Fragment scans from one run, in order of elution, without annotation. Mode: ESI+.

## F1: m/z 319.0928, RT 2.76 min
mz & height \\
107.0444 & 100 \\
108.0485 & 14 \\
133.0609 & 5 \\
134.0660 & 5 \\
147.0783 & 20 \\
149.0495 & 4 \\
161.0922 & 4 \\
187.1104 & 32 \\
188.1126 & 8 \\
281.1549 & 18 \\
282.1547 & 5 \\

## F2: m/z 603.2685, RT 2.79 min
mz & height \\
227.0583 & 4 \\
245.0681 & 9 \\
263.0802 & 12 \\
415.1635 & 100 \\
416.1666 & 21 \\

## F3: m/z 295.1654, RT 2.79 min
mz & height \\
95.0810 & 1 \\
107.0808 & 1 \\
121.0365 & 4 \\
131.0869 & 1 \\
138.0452 & 1 \\
139.0480 & 12 \\
139.1108 & 2 \\
157.1176 & 1 \\
177.0618 & 2 \\
179.0959 & 1 \\
191.0687 & 1 \\
199.1591 & 1 \\
208.0800 & 1 \\
209.1558 & 1 \\
217.0915 & 2 \\
217.1559 & 1 \\
249.1620 & 1 \\
255.1104 & 1 \\
277.1487 & 1 \\
278.1599 & 2 \\
293.1358 & 1 \\
295.1649 & 100 \\

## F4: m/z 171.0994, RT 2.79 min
mz & height \\
79.0478 & 5 \\
81.0657 & 6 \\
83.0800 & 35 \\
97.0961 & 90 \\
101.0915 & 6 \\
107.0815 & 22 \\
125.0927 & 100 \\
153.0889 & 5 \\
171.0992 & 6 \\

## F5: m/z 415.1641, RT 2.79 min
mz & height \\
133.0829 & 3 \\
144.0751 & 4 \\
165.0932 & 4 \\
189.0380 & 3 \\
209.0450 & 3 \\
211.0949 & 6 \\
227.0568 & 23 \\
245.0675 & 42 \\
246.0736 & 3 \\
255.0674 & 3 \\
263.0789 & 65 \\
264.0858 & 8 \\
265.0840 & 3 \\
265.1040 & 3 \\
331.1425 & 3 \\
360.8245 & 3 \\
382.1419 & 3 \\
389.1306 & 4 \\
395.2033 & 3 \\
413.1995 & 8 \\
415.1634 & 100 \\

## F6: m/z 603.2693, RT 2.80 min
mz & height \\
227.0579 & 7 \\
245.0682 & 13 \\
263.0823 & 11 \\
415.1636 & 100 \\
416.1675 & 23 \\
417.1636 & 5 \\

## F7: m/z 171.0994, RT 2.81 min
mz & height \\
79.0501 & 7 \\
81.0647 & 5 \\
83.0788 & 29 \\
83.1122 & 6 \\
87.0408 & 9 \\
97.0964 & 100 \\
107.0793 & 36 \\
125.0918 & 73 \\
135.0749 & 11 \\
140.9434 & 5 \\
143.1023 & 9 \\
148.0091 & 4 \\
150.0185 & 8 \\

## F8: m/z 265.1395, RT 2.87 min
mz & height \\
99.0400 & 1 \\
109.0603 & 1 \\
139.0722 & 1 \\
147.1117 & 1 \\
155.1063 & 1 \\
173.0668 & 1 \\
179.0744 & 1 \\
187.0784 & 1 \\
192.0766 & 1 \\
195.0786 & 1 \\
197.0911 & 1 \\
205.0811 & 2 \\
207.1377 & 2 \\
209.1125 & 2 \\
210.0427 & 1 \\
211.0134 & 1 \\
221.0672 & 1 \\
222.1496 & 1 \\
236.0784 & 1 \\
236.1608 & 1 \\
249.1563 & 1 \\
265.1407 & 100 \\

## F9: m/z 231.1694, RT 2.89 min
mz & height \\
85.0323 & 17 \\
87.0024 & 5 \\
97.0958 & 3 \\
99.0809 & 4 \\
105.0128 & 6 \\
114.1254 & 5 \\
117.0592 & 4 \\
142.1212 & 8 \\
143.1021 & 3 \\
167.1037 & 4 \\
171.1358 & 13 \\
185.1108 & 4 \\
185.1321 & 3 \\
195.0964 & 4 \\
209.0683 & 5 \\
213.1055 & 8 \\
215.0076 & 4 \\
218.0619 & 8 \\
228.0898 & 3 \\
229.1401 & 7 \\
231.1688 & 100 \\

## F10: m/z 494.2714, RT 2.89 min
mz & height \\
124.0787 & 8 \\
133.0834 & 7 \\
151.0350 & 40 \\
152.1157 & 5 \\
153.0503 & 5 \\
169.0478 & 8 \\
184.0695 & 7 \\
185.0799 & 11 \\
195.0762 & 7 \\
221.1425 & 5 \\
226.1485 & 6 \\
233.0748 & 8 \\
279.1364 & 6 \\
291.1877 & 6 \\
295.0772 & 9 \\
297.1447 & 7 \\
313.0933 & 11 \\
452.2712 & 5 \\
491.2285 & 7 \\
491.7689 & 9 \\
492.2612 & 5 \\
494.2698 & 100 \\

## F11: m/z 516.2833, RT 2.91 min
mz & height \\
133.0836 & 4 \\
153.1192 & 3 \\
166.0898 & 3 \\
211.1737 & 4 \\
233.0747 & 7 \\
234.0865 & 3 \\
235.0949 & 3 \\
267.1121 & 3 \\
276.1584 & 3 \\
303.1582 & 3 \\
305.0969 & 4 \\
305.1287 & 3 \\
307.1507 & 4 \\
309.1651 & 6 \\
357.6682 & 3 \\
428.7290 & 3 \\
466.8059 & 3 \\
505.7977 & 5 \\
513.2797 & 9 \\
513.7697 & 6 \\
514.2829 & 4 \\
516.2826 & 100 \\

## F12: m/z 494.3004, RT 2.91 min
mz & height \\
89.0557 & 96 \\
102.0658 & 37 \\
133.0845 & 100 \\
146.0896 & 17 \\
151.0339 & 44 \\
177.1082 & 19 \\
181.0486 & 21 \\
199.1277 & 21 \\
207.1451 & 18 \\
228.0316 & 21 \\
228.1175 & 22 \\
233.0774 & 48 \\
234.0849 & 24 \\
265.1904 & 18 \\
281.1386 & 51 \\
283.1516 & 66 \\
314.1661 & 21 \\
331.0977 & 19 \\
337.1078 & 18 \\
373.1608 & 18 \\
395.2042 & 19 \\
491.7539 & 23 \\

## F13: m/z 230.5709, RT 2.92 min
mz & height \\
105.0293 & 100 \\
106.0329 & 12 \\
149.0560 & 23 \\
150.0595 & 16 \\
160.9889 & 17 \\
163.0256 & 22 \\
178.9985 & 25 \\
181.0348 & 11 \\
197.0099 & 30 \\
198.0123 & 5 \\
199.0123 & 4 \\
207.0532 & 13 \\
215.0228 & 30 \\
225.0639 & 13 \\

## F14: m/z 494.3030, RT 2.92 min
mz & height \\
133.0819 & 32 \\
149.0567 & 14 \\
177.1104 & 19 \\
178.9950 & 10 \\
215.0221 & 11 \\
221.1379 & 9 \\
230.0677 & 10 \\
233.0770 & 21 \\
243.1541 & 9 \\
267.0553 & 19 \\
283.0568 & 9 \\
283.0922 & 9 \\
283.1492 & 20 \\
285.0672 & 24 \\
301.0965 & 100 \\
302.0948 & 14 \\
303.0284 & 77 \\
305.0231 & 8 \\
319.1074 & 26 \\
330.0946 & 9 \\
459.1294 & 44 \\
460.1237 & 12 \\

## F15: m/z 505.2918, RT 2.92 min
mz & height \\
133.0831 & 12 \\
178.9996 & 9 \\
197.0073 & 21 \\
210.1198 & 10 \\
215.0198 & 13 \\
230.0677 & 9 \\
233.0795 & 8 \\
251.0477 & 7 \\
267.0515 & 11 \\
285.0645 & 31 \\
293.1442 & 9 \\
295.0484 & 96 \\
296.0500 & 16 \\
297.1420 & 8 \\
299.0580 & 15 \\
313.0594 & 100 \\
314.0670 & 27 \\
315.0595 & 8 \\
317.0726 & 14 \\
364.1274 & 8 \\
459.1309 & 21 \\
460.1341 & 13 \\

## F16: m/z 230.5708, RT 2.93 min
mz & height \\
105.0290 & 100 \\
106.0332 & 9 \\
145.0124 & 5 \\
149.0569 & 14 \\
150.0602 & 9 \\
160.9882 & 10 \\
163.0265 & 20 \\
179.0001 & 15 \\
181.0381 & 10 \\
197.0108 & 35 \\
207.0512 & 18 \\
215.0208 & 46 \\
216.0255 & 5 \\
225.0626 & 14 \\

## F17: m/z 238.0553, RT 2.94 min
mz & height \\
81.0295 & 11 \\
95.0387 & 6 \\
105.0285 & 100 \\
106.0323 & 10 \\
132.9551 & 4 \\
133.0883 & 4 \\
149.0571 & 64 \\
150.0580 & 15 \\
151.9966 & 4 \\
159.0955 & 7 \\
163.0737 & 8 \\
172.9854 & 5 \\
178.9966 & 5 \\
179.1017 & 5 \\
180.9752 & 5 \\
182.9695 & 10 \\
192.9722 & 6 \\
195.0674 & 8 \\
200.9866 & 4 \\
212.9852 & 20 \\
221.1145 & 8 \\
231.0975 & 5 \\

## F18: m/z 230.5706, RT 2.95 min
mz & height \\
83.0810 & 4 \\
105.0289 & 100 \\
105.0632 & 5 \\
106.0289 & 4 \\
145.0154 & 13 \\
149.0583 & 17 \\
150.0636 & 13 \\
160.9846 & 12 \\
163.0261 & 33 \\
178.9992 & 20 \\
181.0363 & 22 \\
191.0305 & 5 \\
193.1567 & 6 \\
197.0125 & 30 \\
198.0071 & 7 \\
207.0524 & 26 \\
215.0220 & 34 \\
225.0607 & 8 \\

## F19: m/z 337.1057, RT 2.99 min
mz & height \\
335.1833 & 28 \\
337.1050 & 100 \\

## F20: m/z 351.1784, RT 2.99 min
mz & height \\
151.0995 & 6 \\
189.1279 & 4 \\
204.0578 & 5 \\
210.0984 & 5 \\
212.0937 & 7 \\
233.0687 & 4 \\
235.0931 & 93 \\
236.0961 & 8 \\
240.0846 & 4 \\
248.1601 & 5 \\
249.1013 & 4 \\
277.1069 & 10 \\
278.1086 & 7 \\
291.1262 & 5 \\
291.1504 & 4 \\
293.1311 & 10 \\
306.1924 & 4 \\
333.1870 & 7 \\
335.1797 & 4 \\
349.1626 & 27 \\
349.1946 & 33 \\
351.1803 & 100 \\

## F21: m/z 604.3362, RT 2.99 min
mz & height \\
89.0539 & 18 \\
133.0824 & 8 \\
151.0410 & 7 \\
166.0866 & 9 \\
245.1318 & 6 \\
264.0869 & 6 \\
276.1602 & 5 \\
291.1630 & 6 \\
321.6507 & 6 \\
323.1511 & 10 \\
335.1883 & 7 \\
337.1086 & 20 \\
339.1847 & 6 \\
353.1969 & 10 \\
371.0964 & 7 \\
490.2058 & 6 \\
542.2418 & 6 \\
584.3254 & 6 \\
593.8338 & 8 \\
601.3247 & 7 \\
601.8573 & 13 \\
604.3364 & 100 \\

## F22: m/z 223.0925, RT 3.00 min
mz & height \\
95.0467 & 3 \\
105.0274 & 7 \\
127.0720 & 3 \\
129.9821 & 3 \\
135.0753 & 3 \\
137.0912 & 3 \\
147.0735 & 3 \\
163.0697 & 5 \\
165.0846 & 5 \\
179.1077 & 3 \\
181.1046 & 3 \\
182.0779 & 3 \\
184.9892 & 3 \\
192.0656 & 4 \\
193.0813 & 4 \\
193.1266 & 3 \\
193.1937 & 3 \\
194.0772 & 4 \\
210.0895 & 4 \\
213.0704 & 3 \\
221.0688 & 3 \\
223.0935 & 100 \\

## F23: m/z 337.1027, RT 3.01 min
mz & height \\
79.0482 & 1 \\
149.0542 & 1 \\
157.0593 & 1 \\
159.1143 & 1 \\
165.0851 & 1 \\
171.1004 & 2 \\
191.0704 & 1 \\
201.0394 & 1 \\
201.0746 & 1 \\
207.1376 & 2 \\
234.1158 & 1 \\
235.1032 & 1 \\
254.0807 & 1 \\
257.0694 & 1 \\
259.8691 & 1 \\
282.0986 & 2 \\
293.1947 & 2 \\
311.0544 & 1 \\
315.1211 & 1 \\
319.2193 & 1 \\
335.1833 & 22 \\
337.1040 & 100 \\

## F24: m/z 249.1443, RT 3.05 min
mz & height \\
95.0463 & 1 \\
95.0825 & 3 \\
129.0515 & 4 \\
175.1132 & 1 \\
179.0549 & 1 \\
184.0849 & 1 \\
189.0606 & 2 \\
189.0803 & 1 \\
192.9798 & 1 \\
203.0598 & 1 \\
207.0780 & 1 \\
209.0687 & 2 \\
210.0675 & 1 \\
211.0810 & 2 \\
223.9089 & 1 \\
228.9285 & 1 \\
231.0511 & 1 \\
232.1291 & 1 \\
232.9965 & 1 \\
237.1040 & 2 \\
241.0848 & 1 \\
249.1459 & 100 \\

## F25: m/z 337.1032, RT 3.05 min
mz & height \\
137.0898 & 1 \\
137.1253 & 1 \\
154.9761 & 1 \\
155.0670 & 1 \\
159.1125 & 1 \\
167.0933 & 1 \\
169.0474 & 2 \\
173.0510 & 1 \\
208.0918 & 1 \\
235.1301 & 1 \\
256.1548 & 1 \\
283.1067 & 1 \\
291.1126 & 1 \\
296.1579 & 1 \\
297.0450 & 1 \\
299.1978 & 1 \\
307.1996 & 1 \\
315.0777 & 1 \\
317.1253 & 1 \\
322.1763 & 1 \\
335.1805 & 7 \\
337.1043 & 100 \\

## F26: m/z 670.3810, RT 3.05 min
mz & height \\
79.0480 & 15 \\
81.0644 & 13 \\
89.0581 & 10 \\
141.0903 & 12 \\
177.1095 & 10 \\
181.0534 & 14 \\
199.1191 & 12 \\
312.7594 & 10 \\
327.2021 & 17 \\
351.2117 & 11 \\
355.1624 & 11 \\
361.1991 & 12 \\
369.2259 & 13 \\
423.0144 & 15 \\
427.1408 & 12 \\
509.6048 & 10 \\
550.1001 & 10 \\
628.3998 & 12 \\
667.2473 & 11 \\
667.3841 & 17 \\
668.4084 & 11 \\
670.3740 & 100 \\

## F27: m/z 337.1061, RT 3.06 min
mz & height \\
95.0816 & 1 \\
101.0504 & 1 \\
136.0592 & 1 \\
141.0888 & 1 \\
157.0778 & 1 \\
163.0771 & 2 \\
167.0675 & 1 \\
189.0863 & 1 \\
191.1446 & 1 \\
199.1011 & 1 \\
205.0905 & 1 \\
223.0900 & 1 \\
230.0457 & 1 \\
240.1430 & 1 \\
261.0940 & 1 \\
279.1638 & 1 \\
299.0809 & 2 \\
312.0269 & 1 \\
319.1613 & 1 \\
319.2184 & 1 \\
335.1809 & 12 \\
337.1042 & 100 \\

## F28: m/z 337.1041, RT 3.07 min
mz & height \\
139.0699 & 1 \\
147.0790 & 1 \\
163.1091 & 1 \\
196.0739 & 1 \\
199.0628 & 1 \\
209.0977 & 1 \\
222.0740 & 1 \\
248.1005 & 1 \\
249.1379 & 1 \\
251.1013 & 1 \\
255.1396 & 1 \\
277.1462 & 1 \\
290.1783 & 1 \\
293.2053 & 1 \\
319.1632 & 1 \\
335.1446 & 3 \\
335.1817 & 9 \\
337.1047 & 100 \\

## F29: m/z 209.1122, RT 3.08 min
mz & height \\
99.0327 & 7 \\
100.0388 & 6 \\
103.0976 & 7 \\
105.0274 & 15 \\
109.0993 & 10 \\
120.0811 & 15 \\
123.0784 & 6 \\
149.0563 & 76 \\
151.1001 & 8 \\
153.0871 & 12 \\
154.0929 & 7 \\
157.0130 & 6 \\
163.0737 & 8 \\
166.1298 & 6 \\
176.0708 & 7 \\
177.0814 & 7 \\
191.1467 & 9 \\
193.1550 & 6 \\
197.0745 & 8 \\
205.0379 & 9 \\
207.2509 & 12 \\
209.1129 & 100 \\

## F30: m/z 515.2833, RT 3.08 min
mz & height \\
133.0764 & 10 \\
143.1096 & 11 \\
181.0930 & 12 \\
213.1173 & 11 \\
233.0744 & 17 \\
266.1331 & 11 \\
269.0669 & 11 \\
277.1059 & 11 \\
277.1280 & 15 \\
303.1568 & 10 \\
305.1297 & 20 \\
309.1653 & 10 \\
320.1900 & 10 \\
340.6742 & 12 \\
353.2313 & 80 \\
354.2361 & 23 \\
357.6858 & 14 \\
358.2220 & 11 \\
399.1077 & 10 \\
506.3086 & 10 \\
513.2562 & 22 \\
515.2812 & 100 \\

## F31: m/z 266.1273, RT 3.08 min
mz & height \\
87.0381 & 36 \\
89.0554 & 42 \\
99.0407 & 32 \\
101.0913 & 35 \\
123.0740 & 74 \\
125.0429 & 36 \\
141.0532 & 36 \\
152.1077 & 52 \\
155.1155 & 47 \\
163.0725 & 34 \\
185.1115 & 34 \\
190.0651 & 70 \\
198.0070 & 36 \\
206.0958 & 42 \\
207.1095 & 51 \\
217.1939 & 38 \\
219.1057 & 38 \\
244.1328 & 34 \\
247.1312 & 48 \\
249.1129 & 65 \\
249.1448 & 100 \\
255.0867 & 35 \\

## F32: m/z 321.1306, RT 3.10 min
mz & height \\
112.1161 & 12 \\
123.0394 & 8 \\
133.0499 & 12 \\
137.1043 & 14 \\
143.0502 & 12 \\
162.8678 & 8 \\
165.1235 & 10 \\
187.1128 & 8 \\
199.1142 & 8 \\
199.1432 & 8 \\
218.1063 & 9 \\
230.0782 & 8 \\
235.1278 & 8 \\
245.0740 & 9 \\
249.1541 & 8 \\
299.1561 & 9 \\
299.6737 & 9 \\
312.9352 & 10 \\
319.0418 & 8 \\
319.1545 & 23 \\
319.1996 & 19 \\
321.1304 & 100 \\

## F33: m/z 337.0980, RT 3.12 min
mz & height \\
107.0811 & 6 \\
123.0719 & 8 \\
133.0943 & 6 \\
136.0724 & 6 \\
137.1268 & 6 \\
148.0863 & 10 \\
160.1191 & 9 \\
167.1058 & 11 \\
208.9689 & 7 \\
228.0844 & 7 \\
230.0685 & 9 \\
269.0898 & 7 \\
276.1967 & 8 \\
277.0404 & 9 \\
289.1893 & 7 \\
301.1719 & 15 \\
318.2252 & 6 \\
321.2479 & 7 \\
334.9352 & 8 \\
335.1374 & 20 \\
335.1811 & 100 \\
335.2281 & 10 \\

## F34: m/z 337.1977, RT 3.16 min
mz & height \\
139.0745 & 1 \\
183.0957 & 2 \\
248.1033 & 1 \\
257.0948 & 1 \\
265.1387 & 2 \\
289.0988 & 1 \\
308.0400 & 1 \\
319.1578 & 2 \\
335.1472 & 4 \\
335.1808 & 23 \\
337.1972 & 100 \\

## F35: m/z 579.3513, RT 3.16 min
mz & height \\
123.0381 & 18 \\
133.0885 & 14 \\
163.0376 & 60 \\
171.0844 & 11 \\
177.1118 & 21 \\
188.0976 & 14 \\
195.1097 & 12 \\
203.0694 & 12 \\
263.1248 & 39 \\
265.1539 & 14 \\
337.1035 & 42 \\
337.1443 & 13 \\
338.1158 & 19 \\
365.1346 & 21 \\
366.1462 & 18 \\
367.1753 & 15 \\
367.2078 & 13 \\
380.1608 & 12 \\
415.1799 & 30 \\
429.1617 & 12 \\
577.3384 & 82 \\
579.3505 & 100 \\

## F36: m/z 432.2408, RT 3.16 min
mz & height \\
80.0509 & 17 \\
144.0770 & 16 \\
163.1090 & 18 \\
206.0945 & 17 \\
233.0795 & 19 \\
235.1282 & 24 \\
242.1239 & 26 \\
251.1138 & 14 \\
252.1742 & 23 \\
286.1425 & 15 \\
293.2101 & 37 \\
313.1470 & 15 \\
335.6837 & 17 \\
368.2203 & 21 \\
375.1787 & 20 \\
375.2021 & 17 \\
397.2401 & 16 \\
413.2534 & 16 \\
414.2344 & 16 \\
417.2246 & 18 \\
417.2572 & 23 \\
432.2411 & 100 \\

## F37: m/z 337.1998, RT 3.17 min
mz & height \\
104.0631 & 1 \\
109.0630 & 1 \\
141.0685 & 1 \\
149.0541 & 2 \\
183.1104 & 2 \\
191.0676 & 1 \\
193.1200 & 2 \\
209.1108 & 1 \\
219.0974 & 2 \\
223.0993 & 1 \\
251.0956 & 1 \\
254.1189 & 1 \\
265.1411 & 2 \\
272.0301 & 1 \\
285.0827 & 1 \\
289.0934 & 3 \\
303.2010 & 1 \\
320.1850 & 2 \\
321.0946 & 2 \\
335.1474 & 4 \\
335.1856 & 12 \\
337.1991 & 100 \\

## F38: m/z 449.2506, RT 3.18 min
mz & height \\
122.0296 & 5 \\
141.0878 & 7 \\
187.0274 & 6 \\
209.1555 & 6 \\
245.1393 & 9 \\
264.0583 & 6 \\
271.0948 & 6 \\
291.1947 & 7 \\
307.1561 & 6 \\
333.1656 & 9 \\
334.1671 & 7 \\
335.1921 & 11 \\
376.2146 & 9 \\
393.2105 & 6 \\
402.1944 & 7 \\
411.2013 & 6 \\
429.1839 & 7 \\
431.2299 & 13 \\
447.2041 & 16 \\
447.2399 & 17 \\
447.2659 & 16 \\
449.2521 & 100 \\

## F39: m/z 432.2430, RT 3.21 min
mz & height \\
131.0841 & 47 \\
135.0820 & 30 \\
167.1034 & 29 \\
181.0362 & 31 \\
183.0989 & 43 \\
215.0937 & 28 \\
233.1219 & 62 \\
263.1250 & 33 \\
274.0944 & 30 \\
276.1213 & 32 \\
293.2083 & 57 \\
294.2168 & 29 \\
304.1210 & 35 \\
305.1676 & 38 \\
319.1634 & 30 \\
322.0840 & 28 \\
339.1922 & 36 \\
348.1748 & 37 \\
375.1909 & 31 \\
414.2317 & 89 \\
417.2612 & 39 \\
432.2397 & 100 \\

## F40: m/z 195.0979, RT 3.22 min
mz & height \\
89.0587 & 8 \\
105.0245 & 9 \\
109.0612 & 8 \\
136.0831 & 14 \\
138.9563 & 7 \\
149.0955 & 9 \\
164.0386 & 9 \\
170.9126 & 5 \\
171.9563 & 8 \\
175.1113 & 9 \\
177.1387 & 5 \\
184.0959 & 7 \\
189.0148 & 9 \\
193.0918 & 7 \\
195.0977 & 100 \\

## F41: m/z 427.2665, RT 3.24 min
mz & height \\
93.0627 & 2 \\
99.0395 & 2 \\
119.0760 & 2 \\
141.0907 & 3 \\
149.1061 & 3 \\
153.0986 & 3 \\
157.0997 & 3 \\
163.0804 & 3 \\
203.0724 & 3 \\
233.1097 & 2 \\
251.1602 & 4 \\
279.0854 & 2 \\
293.0990 & 3 \\
335.2201 & 6 \\
352.2119 & 4 \\
371.2472 & 2 \\
373.1569 & 4 \\
379.1037 & 3 \\
384.2257 & 3 \\
409.1128 & 13 \\
425.2177 & 28 \\
427.2671 & 100 \\

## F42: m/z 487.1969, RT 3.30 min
mz & height \\
133.0621 & 11 \\
153.0630 & 6 \\
177.0567 & 4 \\
178.0596 & 7 \\
191.0693 & 6 \\
192.0882 & 5 \\
193.0923 & 8 \\
219.0988 & 12 \\
231.0983 & 6 \\
261.1040 & 7 \\
279.1530 & 5 \\
310.1357 & 6 \\
313.1427 & 5 \\
325.1436 & 100 \\
326.1490 & 30 \\
327.1544 & 5 \\
396.2106 & 6 \\
451.2736 & 7 \\
453.0818 & 5 \\
484.2695 & 8 \\
485.2311 & 23 \\
485.2696 & 7 \\

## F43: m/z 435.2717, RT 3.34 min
mz & height \\
153.0875 & 4 \\
157.0848 & 5 \\
165.0522 & 5 \\
185.1268 & 7 \\
207.1020 & 4 \\
213.1089 & 5 \\
263.0979 & 5 \\
273.1426 & 4 \\
289.1764 & 5 \\
293.1240 & 5 \\
319.1468 & 10 \\
335.1728 & 5 \\
373.1538 & 5 \\
375.2187 & 7 \\
399.7083 & 4 \\
401.2075 & 5 \\
405.2908 & 7 \\
415.2276 & 8 \\
417.2663 & 4 \\
433.2207 & 46 \\
433.2542 & 40 \\
435.2694 & 100 \\

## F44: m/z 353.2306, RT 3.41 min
mz & height \\
86.0887 & 1 \\
101.0561 & 3 \\
111.0734 & 2 \\
151.1109 & 5 \\
153.0940 & 2 \\
154.0566 & 2 \\
170.0433 & 1 \\
184.0370 & 2 \\
192.1107 & 2 \\
207.1315 & 1 \\
209.1108 & 1 \\
221.1369 & 2 \\
234.1271 & 2 \\
250.1104 & 2 \\
251.1272 & 2 \\
299.2147 & 1 \\
304.1909 & 2 \\
318.9889 & 2 \\
324.1327 & 1 \\
351.1808 & 4 \\
351.2184 & 11 \\
353.2300 & 100 \\

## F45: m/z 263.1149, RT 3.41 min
mz & height \\
261.1097 & 100 \\
263.1158 & 28 \\

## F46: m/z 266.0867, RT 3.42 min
mz & height \\
81.0284 & 19 \\
95.0817 & 9 \\
101.0639 & 8 \\
105.0296 & 31 \\
123.0362 & 8 \\
163.0712 & 20 \\
170.9667 & 8 \\
182.9719 & 8 \\
197.0142 & 10 \\
200.9808 & 15 \\
208.0442 & 10 \\
210.0217 & 9 \\
212.9775 & 15 \\
235.0063 & 9 \\
236.0161 & 11 \\
239.1337 & 8 \\
251.0177 & 13 \\
252.9850 & 19 \\
253.0172 & 100 \\
259.1189 & 11 \\
264.1244 & 10 \\
266.0859 & 10 \\

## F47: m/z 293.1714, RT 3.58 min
mz & height \\
85.0568 & 8 \\
111.0767 & 9 \\
120.0865 & 9 \\
123.0375 & 100 \\
142.9989 & 7 \\
147.1138 & 12 \\
151.0738 & 23 \\
156.1112 & 8 \\
165.0857 & 9 \\
167.0936 & 9 \\
177.0876 & 28 \\
183.0968 & 34 \\
185.1414 & 9 \\
235.1288 & 60 \\
236.1354 & 14 \\
262.0990 & 8 \\
275.2012 & 15 \\
277.1785 & 12 \\
277.2173 & 10 \\
291.1679 & 9 \\
291.1909 & 8 \\
293.1703 & 99 \\

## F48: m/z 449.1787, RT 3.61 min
mz & height \\
133.0607 & 7 \\
157.1315 & 4 \\
191.1087 & 6 \\
193.1164 & 8 \\
203.1262 & 9 \\
227.1294 & 6 \\
241.1406 & 5 \\
245.1374 & 9 \\
249.1399 & 6 \\
259.1551 & 8 \\
297.1359 & 6 \\
333.0786 & 4 \\
334.0973 & 6 \\
351.1762 & 4 \\
411.2641 & 4 \\
429.2431 & 16 \\
430.2511 & 5 \\
446.2544 & 5 \\
447.2002 & 4 \\
447.2346 & 14 \\
447.2681 & 14 \\
449.1783 & 100 \\

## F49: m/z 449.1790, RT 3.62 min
mz & height \\
191.1010 & 1 \\
193.1230 & 2 \\
203.1245 & 1 \\
227.1305 & 2 \\
237.1097 & 1 \\
241.1490 & 2 \\
270.1101 & 1 \\
278.1282 & 1 \\
279.1026 & 2 \\
293.1728 & 1 \\
311.6897 & 1 \\
333.0915 & 3 \\
333.1155 & 2 \\
334.0932 & 2 \\
351.2029 & 1 \\
369.1945 & 1 \\
413.2660 & 1 \\
429.2541 & 5 \\
447.0524 & 1 \\
447.2373 & 6 \\
447.2732 & 6 \\
449.1788 & 100 \\

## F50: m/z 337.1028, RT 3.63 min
mz & height \\
101.0194 & 1 \\
111.0802 & 2 \\
125.0439 & 1 \\
127.0788 & 2 \\
153.0067 & 1 \\
165.0869 & 1 \\
166.0877 & 1 \\
167.0847 & 1 \\
175.0698 & 1 \\
185.1290 & 1 \\
205.0208 & 1 \\
205.0787 & 2 \\
215.1776 & 1 \\
227.1727 & 1 \\
243.1072 & 1 \\
265.0045 & 1 \\
267.0177 & 1 \\
269.2770 & 1 \\
318.1755 & 1 \\
335.1795 & 4 \\
335.2144 & 8 \\
337.1040 & 100 \\

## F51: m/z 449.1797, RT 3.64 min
mz & height \\
109.1010 & 4 \\
149.0211 & 11 \\
149.0557 & 34 \\
165.0442 & 4 \\
180.0805 & 4 \\
193.0837 & 12 \\
193.1158 & 8 \\
201.0899 & 4 \\
205.0757 & 5 \\
207.1369 & 4 \\
229.0644 & 4 \\
237.0745 & 7 \\
258.1313 & 4 \\
292.1585 & 8 \\
307.1477 & 6 \\
329.1476 & 4 \\
363.2178 & 4 \\
391.2593 & 4 \\
430.3045 & 4 \\
447.2326 & 11 \\
447.2623 & 12 \\
449.1812 & 100 \\

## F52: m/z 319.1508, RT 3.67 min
mz & height \\
109.0978 & 5 \\
122.0276 & 6 \\
139.0412 & 6 \\
149.1232 & 6 \\
163.1003 & 6 \\
167.9921 & 8 \\
169.0122 & 5 \\
191.0742 & 6 \\
195.1088 & 6 \\
217.0768 & 9 \\
221.0676 & 5 \\
235.0794 & 5 \\
235.1327 & 6 \\
248.2061 & 6 \\
252.2664 & 6 \\
261.1538 & 6 \\
280.1222 & 5 \\
284.0379 & 6 \\
287.0309 & 7 \\
317.1304 & 6 \\
317.2078 & 23 \\
319.1511 & 100 \\

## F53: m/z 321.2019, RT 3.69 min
mz & height \\
81.0610 & 4 \\
91.0517 & 4 \\
95.0471 & 6 \\
127.1106 & 8 \\
135.1110 & 4 \\
142.1313 & 4 \\
167.1082 & 4 \\
175.0267 & 4 \\
180.1026 & 7 \\
181.0869 & 10 \\
193.0400 & 5 \\
233.1156 & 4 \\
234.0756 & 5 \\
253.1498 & 4 \\
276.1302 & 4 \\
277.1629 & 4 \\
283.1798 & 5 \\
290.1175 & 5 \\
309.0665 & 4 \\
319.1486 & 28 \\
319.1869 & 14 \\
321.2051 & 100 \\

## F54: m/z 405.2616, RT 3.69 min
mz & height \\
109.0984 & 9 \\
149.0593 & 9 \\
163.0786 & 8 \\
169.0128 & 8 \\
187.1540 & 7 \\
202.1051 & 8 \\
219.1039 & 7 \\
227.1285 & 10 \\
267.0443 & 7 \\
309.1893 & 11 \\
325.1476 & 7 \\
330.2252 & 7 \\
331.0549 & 7 \\
333.2066 & 14 \\
355.1832 & 9 \\
360.1630 & 9 \\
387.2528 & 15 \\
388.2792 & 8 \\
403.1679 & 14 \\
403.2118 & 27 \\
403.2473 & 30 \\
405.2622 & 100 \\

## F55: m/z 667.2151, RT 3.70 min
mz & height \\
185.0827 & 10 \\
193.1032 & 10 \\
209.1597 & 10 \\
285.1388 & 10 \\
289.1598 & 11 \\
295.0078 & 11 \\
310.1917 & 11 \\
337.1039 & 36 \\
338.1097 & 22 \\
350.1980 & 10 \\
353.0983 & 100 \\
354.1014 & 44 \\
363.1979 & 16 \\
369.1939 & 12 \\
377.2281 & 10 \\
409.2218 & 13 \\
547.3329 & 12 \\
609.3720 & 11 \\
610.2599 & 13 \\
663.3284 & 11 \\
665.3497 & 23 \\
665.4415 & 22 \\

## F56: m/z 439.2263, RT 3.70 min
mz & height \\
127.0685 & 9 \\
139.1031 & 10 \\
154.1229 & 6 \\
176.1438 & 6 \\
178.1370 & 7 \\
241.1492 & 7 \\
250.1402 & 6 \\
259.1967 & 6 \\
264.1663 & 7 \\
294.0595 & 6 \\
294.1178 & 13 \\
301.1075 & 9 \\
311.1331 & 6 \\
312.1278 & 20 \\
318.6917 & 7 \\
323.1275 & 6 \\
423.1390 & 12 \\
436.2813 & 13 \\
437.1587 & 9 \\
437.2483 & 21 \\
437.2836 & 28 \\
439.2302 & 100 \\

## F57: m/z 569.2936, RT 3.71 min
mz & height \\
165.0848 & 9 \\
211.1293 & 10 \\
227.1261 & 8 \\
229.1551 & 11 \\
236.1786 & 8 \\
261.1582 & 9 \\
267.1617 & 9 \\
269.1210 & 8 \\
331.2151 & 8 \\
337.1113 & 8 \\
351.1711 & 9 \\
361.1739 & 8 \\
401.1824 & 9 \\
408.2238 & 8 \\
520.3577 & 8 \\
551.3203 & 8 \\
566.2991 & 12 \\
566.3754 & 43 \\
567.2469 & 8 \\
567.3157 & 28 \\
567.3773 & 8 \\
569.2921 & 100 \\

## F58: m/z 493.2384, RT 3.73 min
mz & height \\
198.0732 & 3 \\
249.1127 & 4 \\
267.1490 & 3 \\
271.2124 & 4 \\
277.0984 & 3 \\
281.1375 & 3 \\
293.1721 & 4 \\
306.1537 & 3 \\
321.1696 & 6 \\
321.2210 & 4 \\
348.1841 & 5 \\
348.2227 & 4 \\
409.3119 & 4 \\
417.1571 & 4 \\
417.2907 & 4 \\
446.2220 & 3 \\
461.2818 & 3 \\
477.2472 & 5 \\
490.6006 & 4 \\
491.2604 & 23 \\
491.2925 & 21 \\
493.2419 & 100 \\

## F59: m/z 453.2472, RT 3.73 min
mz & height \\
101.0541 & 5 \\
143.0275 & 5 \\
203.1052 & 5 \\
208.0721 & 6 \\
209.1196 & 6 \\
221.0740 & 5 \\
223.0891 & 7 \\
239.1005 & 6 \\
255.0844 & 6 \\
256.9839 & 7 \\
268.1246 & 8 \\
280.1178 & 6 \\
283.2153 & 5 \\
312.1569 & 7 \\
340.1279 & 5 \\
348.1050 & 7 \\
359.1922 & 6 \\
394.1585 & 5 \\
408.0933 & 5 \\
451.2632 & 47 \\
451.3157 & 6 \\
453.2462 & 100 \\

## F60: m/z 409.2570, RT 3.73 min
mz & height \\
91.0345 & 7 \\
99.0414 & 5 \\
125.0941 & 7 \\
135.0763 & 5 \\
154.0922 & 5 \\
191.1047 & 6 \\
206.1092 & 6 \\
219.0759 & 5 \\
223.1284 & 7 \\
237.1911 & 5 \\
249.0688 & 5 \\
269.1393 & 6 \\
273.0937 & 7 \\
304.1012 & 6 \\
365.1890 & 5 \\
373.2360 & 10 \\
393.2233 & 6 \\
393.2654 & 6 \\
393.9804 & 6 \\
407.1951 & 8 \\
407.2425 & 29 \\
409.2574 & 100 \\

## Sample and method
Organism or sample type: Homo sapiens
Mass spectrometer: maXis
Study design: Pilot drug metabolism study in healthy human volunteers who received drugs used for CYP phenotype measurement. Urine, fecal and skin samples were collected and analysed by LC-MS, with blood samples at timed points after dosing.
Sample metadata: material: skin; clinical group: healthy
Data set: DrugMetabolism
